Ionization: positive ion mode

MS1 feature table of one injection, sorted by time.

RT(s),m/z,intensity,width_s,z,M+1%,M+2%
415,202.018,5.1e0,4,-,-,-
415,182.991,3.3e1,5,-,-,-
415,111.525,1.6e1,2,-,-,-
415,117.971,6.1e0,3,-,-,-
415,121.129,4.1e0,3,-,-,-
416,303.890,1.1e1,6,-,-,-
416,201.015,3.4e1,21,-,-,-
416,169.984,2.2e1,6,-,-,-
416,158.008,1.3e1,4,-,-,-
416,141.004,7.1e0,5,-,-,-
418,112.022,3.0e1,43,-,-,-
418,142.967,1.4e1,4,-,-,-
418,112.965,1.4e1,5,-,-,-
419,111.986,2.0e1,10,-,-,-
419,241.894,1.2e1,3,-,-,-
419,171.151,5.1e0,4,-,-,-
419,631.174,7.2e0,3,-,-,-
419,144.982,6.1e0,3,-,-,-
420,158.009,1.1e1,5,-,-,-
420,165.990,7.1e0,6,-,-,-
420,182.990,3.1e1,4,-,-,-
420,497.160,3.0e1,4,-,-,-
420,110.024,2.5e1,12,-,-,-
420,100.513,1.8e1,12,-,-,-
420,112.524,5.1e0,7,-,-,-
420,453.806,4.1e0,3,-,-,-
421,146.985,5.1e0,4,-,-,-
422,155.006,4.0e1,7,-,-,-
422,112.963,9.1e0,4,-,-,-
422,137.981,6.0e0,4,-,-,-
422,103.099,5.1e0,6,-,-,-
422,139.034,4.1e0,4,-,-,-
422,236.947,7.0e0,6,-,-,-
423,115.970,1.8e1,11,-,-,-
423,101.512,6.1e0,3,-,-,-
424,330.080,1.1e1,5,-,-,-
424,140.971,6.1e0,2,-,-,-
424,715.093,4.1e0,4,-,-,-
424,529.181,1.3e1,3,-,-,-
424,126.965,5.5e0,5,-,-,-
425,155.003,4.4e1,6,-,-,-
425,130.976,3.8e1,6,-,-,-
425,156.977,7.1e0,3,-,-,-
425,112.520,4.1e0,4,-,-,-
426,186.964,3.2e1,8,-,-,-
426,102.134,5.8e0,4,-,-,-
427,102.098,1.8e1,4,-,-,-
427,159.974,9.1e0,4,-,-,-
428,365.153,4.2e1,3,-,-,-
428,267.070,2.5e1,4,-,-,-
428,182.994,2.4e1,5,-,-,-
428,346.268,2.1e1,3,-,-,-
428,142.972,1.1e1,4,-,-,-
428,712.388,2.7e1,4,-,-,-
428,257.203,2.4e1,3,-,-,-
430,169.981,1.4e1,4,-,-,-
430,107.072,7.1e0,4,-,-,-
430,277.233,6.1e0,4,-,-,-
431,100.512,1.2e1,2,-,-,-
431,117.961,7.1e0,5,-,-,-
431,111.523,1.1e1,3,-,-,-
431,102.038,4.5e0,6,-,-,-
432,112.524,6.1e0,5,-,-,-
433,307.105,2.5e1,6,-,-,-
433,172.001,6.1e0,6,-,-,-
433,130.007,4.1e0,4,-,-,-
433,196.141,5.1e0,4,-,-,-
433,211.140,4.1e0,6,-,-,-
434,303.896,7.1e0,4,-,-,-
434,497.153,1.3e1,4,-,-,-
434,113.020,4.1e0,8,-,-,-
435,169.987,1.6e1,5,-,-,-
435,100.511,1.8e1,7,-,-,-
435,159.976,1.0e1,6,-,-,-
435,661.296,8.1e0,4,-,-,-
436,201.017,3.6e1,11,-,-,-
437,112.021,3.9e1,33,-,-,-
437,142.967,1.2e1,2,-,-,-
438,185.992,2.1e1,7,-,-,-
438,156.969,8.1e0,5,-,-,-
439,117.961,6.1e0,6,-,-,-
439,275.905,5.1e0,5,-,-,-
440,110.524,6.1e0,6,-,-,-
440,101.011,4.1e0,5,-,-,-
441,139.992,1.8e1,6,-,-,-
441,126.963,6.1e0,4,-,-,-
442,140.999,6.1e0,5,-,-,-
442,185.992,1.9e1,6,-,-,-
442,169.986,1.5e1,5,-,-,-
442,127.050,4.1e0,3,-,-,-
443,111.985,2.1e1,3,-,-,-
443,153.005,6.1e0,6,-,-,-
443,236.167,5.1e0,3,-,-,-
443,111.989,2.7e1,11,-,-,-
443,112.961,1.1e1,5,-,-,-
444,144.985,7.1e0,4,-,-,-
444,130.972,4.4e1,40,-,-,-
444,102.130,4.5e0,6,-,-,-
445,111.527,1.1e1,8,-,-,-
445,156.970,7.1e0,3,-,-,-
446,115.969,1.9e1,10,-,-,-
446,243.890,6.1e0,4,-,-,-
446,130.016,4.1e0,6,-,-,-
447,186.970,3.0e1,6,-,-,-
447,165.998,7.1e0,4,-,-,-
448,112.966,1.2e1,5,-,-,-
448,113.017,6.1e0,4,-,-,-
449,159.975,1.4e1,9,-,-,-
449,238.077,1.0e1,3,-,-,-
449,117.936,4.1e0,4,-,-,-
450,110.024,2.7e1,27,-,-,-
450,185.987,1.6e1,3,-,-,-
450,165.132,3.0e1,6,-,-,-
451,100.513,1.8e1,13,-,-,-
451,158.012,1.0e1,5,-,-,-
451,112.964,1.0e1,5,-,-,-
451,110.524,4.1e0,6,-,-,-
453,717.421,4.2e1,4,-,-,-
453,387.175,4.1e1,4,-,-,-
453,133.107,2.0e1,5,-,-,-
453,195.602,6.1e0,6,-,-,-
453,121.101,4.1e0,5,-,-,-
453,296.239,4.4e1,8,-,-,-
453,362.297,3.1e1,5,-,-,-
453,376.319,2.1e1,4,-,-,-
453,308.093,1.6e1,3,-,-,-
454,135.121,2.2e1,4,-,-,-
454,159.125,2.0e1,5,-,-,-
454,159.972,8.5e0,5,-,-,-
454,155.985,5.1e0,4,-,-,-
455,115.973,1.9e1,3,-,-,-
455,151.117,8.2e0,5,-,-,-
456,143.968,1.1e1,6,-,-,-
456,107.083,8.8e0,2,-,-,-
457,241.883,1.0e1,4,-,-,-
458,111.521,1.2e1,5,-,-,-
459,601.343,2.3e1,3,1,52,-
459,715.414,2.7e1,4,-,-,-
459,280.101,2.0e1,5,-,-,-
459,111.986,1.7e1,11,-,-,-
460,133.107,2.7e1,4,-,-,-
460,149.141,2.3e1,4,-,-,-
460,137.131,1.6e1,5,-,-,-
460,376.327,5.1e0,5,-,-,-
460,366.165,2.7e1,3,-,-,-
460,119.087,1.2e1,9,-,-,-
460,369.217,9.1e0,4,-,-,-
460,569.375,4.1e0,6,-,-,-
461,115.972,1.8e1,4,-,-,-
461,376.327,5.1e0,5,-,-,-
462,237.156,1.1e1,3,-,-,-
463,201.013,2.8e1,6,-,-,-
463,239.083,9.1e0,5,-,-,-
463,112.960,9.3e0,5,-,-,-
463,167.991,4.1e0,4,-,-,-
464,155.006,3.9e1,10,-,-,-
464,111.524,1.3e1,3,-,-,-
464,328.132,6.1e0,5,-,-,-
464,143.965,1.2e1,8,-,-,-
464,258.884,7.2e0,3,-,-,-
465,133.105,7.1e0,4,-,-,-
465,140.999,6.8e0,4,-,-,-
465,102.511,4.1e0,4,-,-,-
465,271.092,2.3e1,6,-,-,-
466,110.019,2.0e1,5,-,-,-
466,111.990,1.9e1,5,-,-,-
466,135.120,7.1e0,4,-,-,-
466,310.101,6.1e0,4,-,-,-
467,169.980,1.1e1,4,-,-,-
467,145.940,1.1e1,6,-,-,-
467,199.997,7.1e0,5,-,-,-
468,112.022,3.5e1,10,-,-,-
468,201.015,2.9e1,8,-,-,-
468,143.970,1.4e1,4,-,-,-
468,124.959,4.1e0,5,-,-,-
468,182.989,3.1e1,14,-,-,-
469,219.027,6.1e0,3,-,-,-
469,186.969,3.2e1,8,-,-,-
470,112.962,8.1e0,3,-,-,-
470,130.975,3.5e1,5,-,-,-
470,112.522,7.1e0,5,-,-,-
471,186.962,3.3e1,4,-,-,-
471,115.968,2.1e1,13,-,-,-
471,102.131,5.1e0,4,-,-,-
471,155.004,3.4e1,5,-,-,-
471,185.987,2.4e1,5,-,-,-
471,142.967,1.1e1,7,-,-,-
472,155.009,4.0e1,5,-,-,-
472,165.994,8.1e0,3,-,-,-
472,130.008,6.1e0,4,-,-,-
472,102.511,4.1e0,5,-,-,-
472,100.511,1.8e1,13,-,-,-
472,679.255,1.1e1,7,-,-,-
472,620.245,9.4e0,7,-,-,-
472,117.971,8.9e0,5,-,-,-
472,303.884,8.1e0,4,-,-,-
472,231.054,4.1e0,3,-,-,-
473,682.279,1.2e1,4,-,-,-
473,112.954,8.1e0,3,-,-,-
473,147.980,6.1e0,2,-,-,-
